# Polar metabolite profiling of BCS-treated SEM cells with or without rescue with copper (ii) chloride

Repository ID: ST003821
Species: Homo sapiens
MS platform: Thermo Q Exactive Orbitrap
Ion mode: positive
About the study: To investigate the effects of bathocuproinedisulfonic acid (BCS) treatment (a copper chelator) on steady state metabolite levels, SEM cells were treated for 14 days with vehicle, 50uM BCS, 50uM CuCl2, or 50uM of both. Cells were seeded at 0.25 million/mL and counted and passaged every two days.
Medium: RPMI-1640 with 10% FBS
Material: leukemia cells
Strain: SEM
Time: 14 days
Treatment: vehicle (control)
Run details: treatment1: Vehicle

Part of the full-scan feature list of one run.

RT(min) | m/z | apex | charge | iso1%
2.31 | 180.102 | 3.2e5 | - | -
2.31 | 280.100 | 3.1e5 | - | -
2.31 | 152.107 | 2.5e5 | - | -
2.31 | 142.123 | 2.2e5 | - | -
2.31 | 213.123 | 2.0e5 | - | -
2.31 | 126.091 | 2.0e5 | - | -
2.31 | 352.058 | 2.0e5 | - | -
2.31 | 224.092 | 1.8e5 | - | -
2.31 | 198.112 | 1.6e5 | - | -
2.31 | 313.175 | 1.5e5 | - | -
2.31 | 200.128 | 1.4e5 | - | -
2.31 | 167.118 | 1.4e5 | - | -
2.31 | 818.634 | 1.2e5 | - | -
2.31 | 182.117 | 1.1e5 | - | -
2.34 | 245.138 | 7.3e5 | - | -
2.34 | 367.004 | 6.8e5 | - | -
2.34 | 211.108 | 6.8e5 | - | -
2.34 | 167.107 | 6.7e5 | - | -
2.34 | 310.248 | 6.7e5 | - | -
2.34 | 133.076 | 5.5e5 | - | -
2.34 | 227.128 | 4.8e5 | - | -
2.34 | 404.074 | 4.5e5 | - | -
2.34 | 295.164 | 4.4e5 | - | -
2.34 | 535.022 | 4.2e5 | - | -
2.34 | 241.081 | 3.9e5 | - | -
2.34 | 177.066 | 3.9e5 | - | -
2.34 | 227.102 | 3.6e5 | - | -
2.34 | 215.139 | 3.4e5 | - | -
2.34 | 124.087 | 3.1e5 | - | -
2.34 | 194.117 | 3.0e5 | - | -
2.34 | 315.010 | 3.0e5 | - | -
2.34 | 326.025 | 2.8e5 | - | -
2.34 | 153.102 | 2.7e5 | - | -
2.34 | 186.112 | 2.5e5 | - | -
2.34 | 216.123 | 2.5e5 | - | -
2.34 | 136.039 | 2.3e5 | - | -
2.34 | 156.102 | 2.2e5 | - | -
2.34 | 253.154 | 2.2e5 | - | -
2.34 | 199.096 | 2.0e5 | - | -
2.34 | 209.138 | 1.8e5 | - | -
2.34 | 171.102 | 1.8e5 | - | -
2.34 | 136.076 | 1.8e5 | - | -
2.34 | 213.160 | 1.7e5 | - | -
2.34 | 285.112 | 1.7e5 | - | -
2.34 | 181.097 | 1.6e5 | - | -
2.34 | 168.102 | 1.4e5 | - | -
2.34 | 181.086 | 1.4e5 | - | -
2.34 | 209.117 | 1.4e5 | - | -
2.34 | 143.107 | 1.3e5 | - | -
2.36 | 133.086 | 6.4e5 | - | -
2.36 | 178.097 | 4.9e5 | - | -
2.36 | 308.069 | 4.6e5 | - | -
2.36 | 197.092 | 3.4e5 | - | -
2.36 | 170.117 | 3.1e5 | - | -
2.36 | 309.060 | 2.8e5 | - | -
2.36 | 142.086 | 2.2e5 | - | -
2.36 | 129.102 | 2.0e5 | - | -
2.36 | 184.133 | 1.9e5 | - | -
2.36 | 156.081 | 1.8e5 | - | -
2.36 | 74.096 | 1.6e5 | - | -
2.36 | 211.144 | 1.4e5 | - | -
2.36 | 140.107 | 1.3e5 | - | -
2.39 | 177.112 | 4.8e5 | - | -
2.39 | 174.112 | 2.0e5 | - | -
2.39 | 125.107 | 1.9e5 | - | -
2.39 | 290.094 | 1.4e5 | - | -
2.39 | 310.102 | 1.2e5 | - | -
2.39 | 205.191 | 1.1e5 | - | -
2.41 | 272.185 | 1.1e5 | - | -
2.41 | 123.040 | 1.0e5 | - | -
2.44 | 234.077 | 4.9e5 | - | -
2.44 | 250.051 | 1.3e5 | - | -
2.44 | 207.113 | 9.4e4 | - | -
2.44 | 413.020 | 9.2e4 | - | -
2.46 | 178.123 | 4.4e5 | - | -
2.46 | 156.065 | 2.8e5 | - | -
2.46 | 181.061 | 1.3e5 | - | -
2.46 | 252.105 | 1.2e5 | - | -
2.46 | 297.180 | 8.9e4 | - | -
2.46 | 181.122 | 8.0e4 | - | -
2.49 | 336.325 | 1.2e5 | - | -
2.49 | 159.185 | 9.7e4 | - | -
2.51 | 152.047 | 3.6e5 | - | -
2.51 | 121.076 | 3.4e5 | - | -
2.51 | 218.081 | 1.3e5 | - | -
2.51 | 194.997 | 1.0e5 | - | -
2.51 | 159.157 | 9.5e4 | - | -
2.51 | 175.090 | 8.7e4 | - | -
2.51 | 354.335 | 8.1e4 | - | -
2.51 | 165.991 | 6.6e4 | - | -
2.51 | 428.020 | 6.4e4 | - | -
2.54 | 141.066 | 4.2e5 | - | -
2.54 | 197.081 | 3.8e5 | - | -
2.54 | 139.123 | 3.4e5 | - | -
2.54 | 315.174 | 3.0e5 | - | -
2.54 | 445.381 | 1.5e5 | - | -
2.54 | 522.251 | 1.1e5 | - | -
2.54 | 160.076 | 1.0e5 | - | -
2.54 | 311.178 | 9.5e4 | - | -
2.54 | 190.097 | 8.7e4 | - | -
